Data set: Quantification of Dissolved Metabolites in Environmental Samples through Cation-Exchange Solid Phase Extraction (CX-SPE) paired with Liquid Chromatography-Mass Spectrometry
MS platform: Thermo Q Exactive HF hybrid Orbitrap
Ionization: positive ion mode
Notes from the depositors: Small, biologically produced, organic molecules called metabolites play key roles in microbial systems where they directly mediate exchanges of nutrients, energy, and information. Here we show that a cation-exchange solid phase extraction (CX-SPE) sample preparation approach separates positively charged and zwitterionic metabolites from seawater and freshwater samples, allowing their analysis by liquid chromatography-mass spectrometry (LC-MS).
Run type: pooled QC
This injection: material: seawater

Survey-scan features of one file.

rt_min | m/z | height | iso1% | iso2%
4.93 | 119.086 | 1.9e4 | - | -
4.93 | 412.992 | 1.9e4 | - | -
4.94 | 489.010 | 5.2e4 | - | -
4.94 | 237.087 | 2.5e4 | - | -
4.94 | 141.113 | 2.3e4 | - | -
4.94 | 98.097 | 2.0e4 | - | -
4.94 | 200.164 | 1.5e4 | - | -
4.97 | 141.047 | 7.5e4 | - | -
4.97 | 126.077 | 3.8e4 | - | -
4.97 | 277.922 | 3.2e4 | - | -
4.97 | 279.159 | 2.2e4 | - | -
4.97 | 179.064 | 2.2e4 | - | -
4.97 | 244.118 | 2.2e4 | - | -
4.97 | 215.103 | 2.1e4 | - | -
4.99 | 241.155 | 6.6e4 | - | -
4.99 | 531.144 | 3.1e4 | - | -
4.99 | 152.118 | 1.5e4 | - | -
5.00 | 424.598 | 3.0e4 | - | -
5.00 | 88.022 | 2.1e4 | - | -
5.00 | 273.147 | 2.1e4 | - | -
5.00 | 119.035 | 1.9e4 | - | -
5.00 | 370.186 | 1.9e4 | - | -
5.02 | 487.654 | 3.6e4 | - | -
5.02 | 241.003 | 2.9e4 | - | -
5.02 | 406.057 | 1.9e4 | - | -
5.02 | 230.118 | 1.9e4 | - | -
5.02 | 573.987 | 1.9e4 | - | -
5.04 | 193.159 | 1.8e4 | - | -
5.04 | 144.081 | 1.8e4 | - | -
5.05 | 292.014 | 8.8e4 | - | -
5.05 | 124.039 | 6.5e4 | - | -
5.05 | 347.150 | 3.8e4 | - | -
5.05 | 97.042 | 3.8e4 | - | -
5.05 | 158.081 | 3.4e4 | - | -
5.05 | 243.149 | 3.4e4 | - | -
5.05 | 240.142 | 3.1e4 | - | -
5.05 | 251.985 | 3.0e4 | - | -
5.05 | 189.066 | 2.9e4 | - | -
5.05 | 246.134 | 2.8e4 | - | -
5.05 | 323.175 | 2.3e4 | - | -
5.05 | 169.097 | 2.3e4 | - | -
5.05 | 216.124 | 2.1e4 | - | -
5.05 | 105.034 | 2.0e4 | - | -
5.05 | 318.155 | 1.7e4 | - | -
5.07 | 127.050 | 5.9e4 | - | -
5.07 | 103.055 | 5.1e4 | - | -
5.07 | 336.180 | 5.0e4 | - | -
5.07 | 386.042 | 4.7e4 | - | -
5.07 | 313.143 | 3.3e4 | - | -
5.07 | 252.049 | 3.1e4 | - | -
5.07 | 181.102 | 2.6e4 | - | -
5.07 | 257.165 | 1.8e4 | - | -
5.07 | 145.097 | 1.7e4 | - | -
5.08 | 444.096 | 9.0e4 | - | -
5.08 | 127.125 | 3.2e4 | - | -
5.08 | 138.969 | 2.6e4 | - | -
5.08 | 198.112 | 2.5e4 | - | -
5.08 | 212.164 | 1.9e4 | - | -
5.08 | 461.139 | 1.9e4 | - | -
5.08 | 261.160 | 1.8e4 | - | -
5.08 | 182.190 | 1.7e4 | - | -
5.10 | 135.097 | 2.9e4 | - | -
5.10 | 178.986 | 1.9e4 | - | -
5.10 | 100.087 | 1.5e4 | - | -
5.11 | 137.059 | 5.7e4 | - | -
5.11 | 245.095 | 2.6e4 | - | -
5.11 | 227.176 | 2.2e4 | - | -
5.11 | 141.102 | 1.9e4 | - | -
5.11 | 436.343 | 1.8e4 | - | -
5.13 | 94.046 | 2.7e4 | - | -
5.13 | 89.060 | 2.1e4 | - | -
5.13 | 410.374 | 1.7e4 | - | -
5.13 | 298.176 | 1.6e4 | - | -
5.14 | 404.078 | 5.6e4 | - | -
5.14 | 100.051 | 2.0e4 | - | -
5.14 | 434.039 | 2.0e4 | - | -
5.14 | 153.066 | 1.9e4 | - | -
5.14 | 61.048 | 1.8e4 | - | -
5.16 | 179.064 | 2.0e4 | - | -
5.16 | 155.082 | 1.8e4 | - | -
5.17 | 82.049 | 2.0e4 | - | -
5.17 | 182.118 | 1.8e4 | - | -
5.17 | 140.986 | 1.7e4 | - | -
5.17 | 182.102 | 1.7e4 | - | -
5.19 | 136.022 | 5.4e4 | - | -
5.19 | 439.211 | 2.1e4 | - | -
5.19 | 647.458 | 1.6e4 | - | -
5.19 | 281.150 | 1.5e4 | - | -
5.21 | 398.993 | 1.8e4 | - | -
5.21 | 370.234 | 1.7e4 | - | -
5.22 | 421.233 | 1.7e4 | - | -
5.22 | 226.211 | 1.7e4 | - | -
5.22 | 445.666 | 1.5e4 | - | -
5.24 | 213.094 | 9.8e4 | - | -
5.24 | 216.066 | 2.1e4 | - | -
5.24 | 101.108 | 1.7e4 | - | -
5.24 | 152.107 | 1.7e4 | - | -
5.24 | 316.321 | 1.6e4 | - | -
5.24 | 388.196 | 1.4e4 | - | -
5.25 | 120.056 | 3.8e4 | - | -
5.25 | 106.065 | 2.2e4 | - | -
5.25 | 355.103 | 1.6e4 | - | -
5.27 | 112.062 | 6.0e4 | - | -
5.27 | 126.077 | 3.9e4 | - | -
5.27 | 145.076 | 2.3e4 | - | -
5.27 | 220.169 | 2.2e4 | - | -
5.27 | 147.055 | 2.2e4 | - | -
5.27 | 695.145 | 2.2e4 | - | -
5.27 | 155.087 | 1.9e4 | - | -
5.27 | 369.101 | 1.8e4 | - | -
5.27 | 411.260 | 1.8e4 | - | -
5.28 | 98.097 | 2.9e4 | - | -
5.30 | 310.310 | 1.9e4 | - | -
5.30 | 155.082 | 1.9e4 | - | -
5.30 | 332.185 | 1.9e4 | - | -
5.30 | 141.102 | 1.9e4 | - | -
5.30 | 242.284 | 1.6e4 | - | -
5.30 | 164.082 | 1.5e4 | - | -
5.32 | 132.056 | 2.1e4 | - | -
5.33 | 371.327 | 2.1e4 | - | -
5.33 | 245.981 | 2.1e4 | - | -
5.33 | 164.107 | 2.0e4 | - | -
5.33 | 105.034 | 1.9e4 | - | -
5.33 | 152.118 | 1.7e4 | - | -
5.33 | 138.055 | 1.6e4 | - | -
5.33 | 288.144 | 1.6e4 | - | -
5.35 | 352.321 | 2.0e4 | - | -
5.35 | 217.089 | 1.8e4 | - | -
5.35 | 329.170 | 1.6e4 | - | -
5.36 | 251.223 | 1.7e4 | - | -
5.36 | 140.143 | 1.7e4 | - | -
5.38 | 194.129 | 2.1e4 | - | -
5.38 | 117.102 | 1.9e4 | - | -
5.38 | 78.956 | 1.8e4 | - | -
5.39 | 251.985 | 2.1e4 | - | -
5.39 | 399.347 | 2.0e4 | - | -
5.39 | 212.258 | 1.9e4 | - | -
5.39 | 111.081 | 1.8e4 | - | -
5.39 | 215.103 | 1.8e4 | - | -
5.39 | 166.123 | 1.8e4 | - | -
5.39 | 115.050 | 1.7e4 | - | -
5.39 | 474.144 | 1.6e4 | - | -
5.41 | 100.040 | 2.0e4 | - | -
5.41 | 289.176 | 1.7e4 | - | -
5.43 | 371.229 | 1.9e4 | - | -
5.43 | 230.118 | 1.7e4 | - | -
5.43 | 96.058 | 1.5e4 | - | -
5.44 | 170.027 | 2.2e4 | - | -
5.44 | 150.091 | 1.7e4 | - | -
5.47 | 89.108 | 2.4e4 | - | -
5.49 | 114.066 | 9.0e4 | - | -
5.49 | 142.098 | 2.6e4 | - | -
5.49 | 195.113 | 1.9e4 | - | -
5.49 | 127.062 | 1.7e4 | - | -
5.49 | 82.066 | 1.7e4 | - | -
5.49 | 383.134 | 1.7e4 | - | -
5.50 | 108.081 | 2.0e4 | - | -
5.50 | 421.234 | 1.9e4 | - | -
5.50 | 163.087 | 1.6e4 | - | -
5.52 | 116.107 | 9.4e4 | - | -
5.52 | 141.066 | 2.9e4 | - | -
5.52 | 352.047 | 2.2e4 | - | -
5.52 | 214.126 | 2.2e4 | - | -
5.52 | 246.134 | 1.9e4 | - | -
5.52 | 100.087 | 1.7e4 | - | -
5.52 | 166.050 | 1.4e4 | - | -
5.54 | 446.168 | 7.4e4 | - | -
5.54 | 145.097 | 2.2e4 | - | -
5.54 | 152.071 | 2.1e4 | - | -
5.54 | 136.076 | 2.1e4 | - | -
5.54 | 261.160 | 1.8e4 | - | -
5.54 | 245.150 | 1.7e4 | - | -
5.54 | 406.222 | 1.6e4 | - | -
5.54 | 355.102 | 1.6e4 | - | -
5.55 | 65.027 | 5.6e4 | - | -
5.55 | 102.055 | 3.6e4 | - | -
5.55 | 410.183 | 2.5e4 | - | -
5.55 | 493.327 | 2.5e4 | - | -
5.55 | 130.061 | 2.0e4 | - | -
5.55 | 131.082 | 1.9e4 | - | -
5.55 | 94.046 | 1.8e4 | - | -
5.55 | 461.139 | 1.8e4 | - | -
5.55 | 388.196 | 1.7e4 | - | -
5.55 | 445.667 | 1.6e4 | - | -
5.55 | 193.159 | 1.6e4 | - | -
5.57 | 134.097 | 2.1e4 | - | -
5.57 | 148.060 | 1.8e4 | - | -
5.57 | 167.082 | 1.4e4 | - | -
5.58 | 218.211 | 2.1e4 | - | -
5.58 | 141.102 | 2.0e4 | - | -
5.58 | 176.118 | 1.5e4 | - | -
5.60 | 126.077 | 3.4e4 | - | -
5.60 | 255.207 | 2.8e4 | - | -
5.60 | 227.170 | 1.9e4 | - | -
5.60 | 140.959 | 1.8e4 | - | -
5.60 | 430.019 | 1.8e4 | - | -
5.60 | 82.053 | 1.7e4 | - | -
5.61 | 213.094 | 1.0e5 | - | -
5.61 | 136.994 | 7.2e4 | - | -
5.61 | 84.045 | 4.2e4 | - | -
5.61 | 302.305 | 3.5e4 | - | -
5.61 | 717.127 | 2.5e4 | - | -
5.61 | 424.140 | 2.3e4 | - | -
5.61 | 82.945 | 2.1e4 | - | -
5.61 | 299.160 | 2.1e4 | - | -
5.61 | 135.044 | 2.0e4 | - | -
5.61 | 422.203 | 1.9e4 | - | -
5.61 | 212.258 | 1.7e4 | - | -
5.61 | 297.192 | 1.6e4 | - | -
5.61 | 96.058 | 1.6e4 | - | -
5.61 | 298.176 | 1.4e4 | - | -
5.63 | 381.109 | 2.6e4 | - | -
5.63 | 245.095 | 2.0e4 | - | -
5.63 | 283.165 | 1.5e4 | - | -
5.65 | 182.118 | 2.2e4 | - | -
5.66 | 143.083 | 5.4e4 | - | -
5.66 | 146.118 | 2.2e4 | - | -
5.66 | 439.211 | 2.2e4 | - | -
5.68 | 314.092 | 1.1e5 | - | -
5.68 | 164.093 | 2.3e4 | - | -
5.68 | 88.022 | 1.9e4 | - | -
5.68 | 216.124 | 1.7e4 | - | -
5.69 | 143.040 | 2.1e4 | - | -
5.69 | 369.101 | 2.0e4 | - | -
5.69 | 134.097 | 1.8e4 | - | -
5.69 | 434.039 | 1.7e4 | - | -
5.69 | 82.049 | 1.7e4 | - | -
5.69 | 224.092 | 1.6e4 | - | -
5.69 | 107.967 | 1.5e4 | - | -
5.69 | 259.166 | 1.4e4 | - | -
5.71 | 164.136 | 1.3e4 | - | -
5.74 | 268.155 | 2.4e4 | - | -
5.74 | 410.374 | 1.8e4 | - | -
5.76 | 98.090 | 4.1e4 | - | -
5.76 | 335.978 | 2.0e4 | - | -
5.76 | 113.046 | 1.9e4 | - | -
5.76 | 355.102 | 1.7e4 | - | -
5.77 | 82.066 | 1.5e4 | - | -
5.79 | 181.109 | 1.6e4 | - | -
5.80 | 136.051 | 9.0e4 | - | -
5.80 | 149.060 | 2.8e4 | - | -
5.80 | 214.126 | 2.3e4 | - | -
5.80 | 165.139 | 2.1e4 | - | -
5.80 | 152.118 | 1.7e4 | - | -
5.80 | 504.125 | 1.5e4 | - | -
5.82 | 225.033 | 6.7e4 | - | -
5.82 | 226.211 | 2.5e4 | - | -
5.82 | 354.336 | 2.0e4 | - | -
5.82 | 132.066 | 1.9e4 | - | -
5.82 | 294.134 | 1.8e4 | - | -
5.82 | 140.107 | 1.7e4 | - | -
5.82 | 258.243 | 1.7e4 | - | -
5.83 | 442.274 | 4.7e4 | - | -
5.83 | 168.113 | 2.9e4 | - | -
5.83 | 279.159 | 2.4e4 | - | -
5.83 | 151.033 | 2.4e4 | - | -
5.83 | 143.118 | 2.3e4 | - | -
5.83 | 505.120 | 2.2e4 | - | -
5.83 | 144.927 | 2.1e4 | - | -
5.83 | 294.206 | 1.6e4 | - | -
5.83 | 179.126 | 1.4e4 | - | -
5.85 | 503.124 | 5.4e4 | - | -
5.85 | 275.277 | 4.5e4 | - | -
5.85 | 656.253 | 4.0e4 | - | -
5.85 | 438.179 | 2.7e4 | - | -
5.85 | 430.020 | 2.3e4 | - | -
5.85 | 114.055 | 2.0e4 | - | -
5.85 | 86.097 | 2.0e4 | - | -
5.85 | 399.347 | 1.7e4 | - | -
5.85 | 163.123 | 1.7e4 | - | -
5.85 | 124.112 | 1.6e4 | - | -
5.85 | 173.133 | 1.5e4 | - | -
5.86 | 474.144 | 2.2e4 | - | -
5.86 | 179.064 | 2.1e4 | - | -
5.86 | 105.034 | 1.9e4 | - | -
5.86 | 182.190 | 1.9e4 | - | -
5.86 | 340.123 | 1.9e4 | - | -
5.86 | 304.175 | 1.7e4 | - | -
5.86 | 613.246 | 1.5e4 | - | -
5.88 | 370.234 | 1.7e4 | - | -
5.90 | 461.139 | 2.1e4 | - | -
5.90 | 370.186 | 2.1e4 | - | -
5.90 | 164.067 | 1.6e4 | - | -
5.90 | 198.112 | 1.5e4 | - | -
5.91 | 227.162 | 2.6e4 | - | -
5.91 | 101.108 | 2.0e4 | - | -
5.91 | 406.056 | 2.0e4 | - | -
5.91 | 252.137 | 1.6e4 | - | -
5.93 | 130.061 | 1.9e4 | - | -
5.93 | 61.061 | 1.7e4 | - | -
5.94 | 208.170 | 3.4e4 | - | -
5.94 | 406.203 | 2.6e4 | - | -
5.94 | 209.013 | 2.0e4 | - | -
5.94 | 352.047 | 1.8e4 | - | -
5.94 | 695.145 | 1.7e4 | - | -
5.94 | 141.113 | 1.7e4 | - | -
5.94 | 115.095 | 1.5e4 | - | -
5.94 | 258.279 | 1.3e4 | - | -
5.96 | 216.066 | 2.5e4 | - | -
5.96 | 251.055 | 2.4e4 | - | -
5.96 | 78.956 | 2.3e4 | - | -
5.96 | 228.215 | 1.9e4 | - | -
5.96 | 108.045 | 1.9e4 | - | -
5.96 | 96.058 | 1.5e4 | - | -
5.96 | 241.003 | 1.5e4 | - | -
5.97 | 292.036 | 9.0e4 | - | -
5.97 | 144.084 | 4.0e4 | - | -
5.97 | 136.076 | 2.1e4 | - | -
5.99 | 286.249 | 4.8e4 | - | -
5.99 | 120.056 | 2.9e4 | - | -
5.99 | 222.113 | 2.8e4 | - | -
5.99 | 217.107 | 2.4e4 | - | -
5.99 | 158.118 | 2.3e4 | - | -
5.99 | 352.321 | 2.1e4 | - | -
5.99 | 164.118 | 2.1e4 | - | -
6.00 | 139.050 | 9.0e4 | - | -
6.00 | 201.137 | 5.2e4 | - | -
6.00 | 196.108 | 3.8e4 | - | -
6.00 | 86.097 | 2.4e4 | - | -
6.00 | 422.203 | 2.0e4 | - | -
6.00 | 97.051 | 1.6e4 | - | -
6.02 | 150.091 | 1.9e4 | - | -
6.04 | 148.048 | 3.8e4 | - | -
6.05 | 163.056 | 2.6e4 | - | -
6.05 | 251.125 | 2.5e4 | - | -
6.05 | 234.185 | 2.5e4 | - | -
6.05 | 371.229 | 2.2e4 | - | -
6.05 | 318.170 | 2.1e4 | - | -
6.05 | 399.346 | 2.0e4 | - | -
6.05 | 155.087 | 2.0e4 | - | -
6.05 | 251.985 | 2.0e4 | - | -
6.05 | 358.233 | 2.0e4 | - | -
6.05 | 370.186 | 1.9e4 | - | -
6.05 | 335.978 | 1.7e4 | - | -
6.05 | 141.511 | 1.5e4 | - | -
6.07 | 140.068 | 9.2e4 | - | -
6.07 | 484.058 | 3.6e4 | - | -
6.07 | 209.129 | 2.5e4 | - | -
6.07 | 164.093 | 2.4e4 | - | -
6.07 | 421.233 | 2.3e4 | - | -
6.07 | 100.087 | 1.9e4 | - | -
6.07 | 204.124 | 1.7e4 | - | -
6.07 | 340.348 | 1.6e4 | - | -
6.07 | 225.123 | 1.5e4 | - | -
6.07 | 183.102 | 1.3e4 | - | -
6.08 | 344.299 | 1.4e4 | - | -
6.10 | 246.243 | 5.3e4 | - | -
6.10 | 337.154 | 2.4e4 | - | -
6.10 | 245.095 | 2.4e4 | - | -
6.10 | 117.103 | 2.3e4 | - | -
6.10 | 127.063 | 2.2e4 | - | -
6.10 | 148.112 | 2.1e4 | - | -
6.10 | 106.065 | 2.0e4 | - | -
6.10 | 212.164 | 1.8e4 | - | -
6.11 | 290.269 | 7.0e4 | - | -
6.11 | 91.042 | 2.9e4 | - | -
6.11 | 416.215 | 2.6e4 | - | -
6.11 | 178.986 | 1.9e4 | - | -
6.11 | 316.321 | 1.7e4 | - | -
6.11 | 170.100 | 1.6e4 | - | -
6.13 | 139.058 | 3.6e4 | - | -
6.13 | 88.022 | 1.6e4 | - | -
6.14 | 119.061 | 3.1e4 | - | -
6.14 | 331.201 | 2.5e4 | - | -
6.14 | 493.327 | 2.4e4 | - | -
6.14 | 90.055 | 2.0e4 | - | -
6.16 | 318.300 | 2.4e4 | - | -
6.16 | 220.169 | 2.2e4 | - | -
6.16 | 179.064 | 1.7e4 | - | -
6.18 | 371.327 | 2.5e4 | - | -
6.18 | 198.112 | 2.1e4 | - | -
6.18 | 95.050 | 2.1e4 | - | -
6.18 | 297.192 | 1.8e4 | - | -
6.18 | 216.066 | 1.7e4 | - | -
6.18 | 140.143 | 1.5e4 | - | -
6.18 | 108.045 | 1.5e4 | - | -
6.19 | 61.048 | 1.8e4 | - | -
6.19 | 94.053 | 1.7e4 | - | -
6.19 | 152.107 | 1.4e4 | - | -
6.21 | 127.050 | 2.0e4 | - | -
6.21 | 145.985 | 1.9e4 | - | -
6.21 | 243.134 | 1.5e4 | - | -
6.21 | 170.027 | 1.5e4 | - | -
6.22 | 246.134 | 1.7e4 | - | -
6.22 | 240.233 | 1.4e4 | - | -
6.22 | 308.197 | 1.4e4 | - | -
6.24 | 67.030 | 2.4e4 | - | -
6.24 | 135.044 | 2.0e4 | - | -
6.24 | 209.013 | 1.8e4 | - | -
6.24 | 233.112 | 1.8e4 | - | -
6.25 | 343.295 | 7.0e4 | - | -
6.25 | 668.157 | 5.6e4 | - | -
6.25 | 288.290 | 5.3e4 | - | -
6.25 | 680.060 | 2.4e4 | - | -
6.25 | 452.322 | 1.7e4 | - | -
6.25 | 202.216 | 1.5e4 | - | -
6.25 | 240.123 | 1.4e4 | - | -
6.27 | 380.174 | 5.6e4 | - | -
6.27 | 202.017 | 3.1e4 | - | -
6.27 | 646.174 | 2.4e4 | - | -
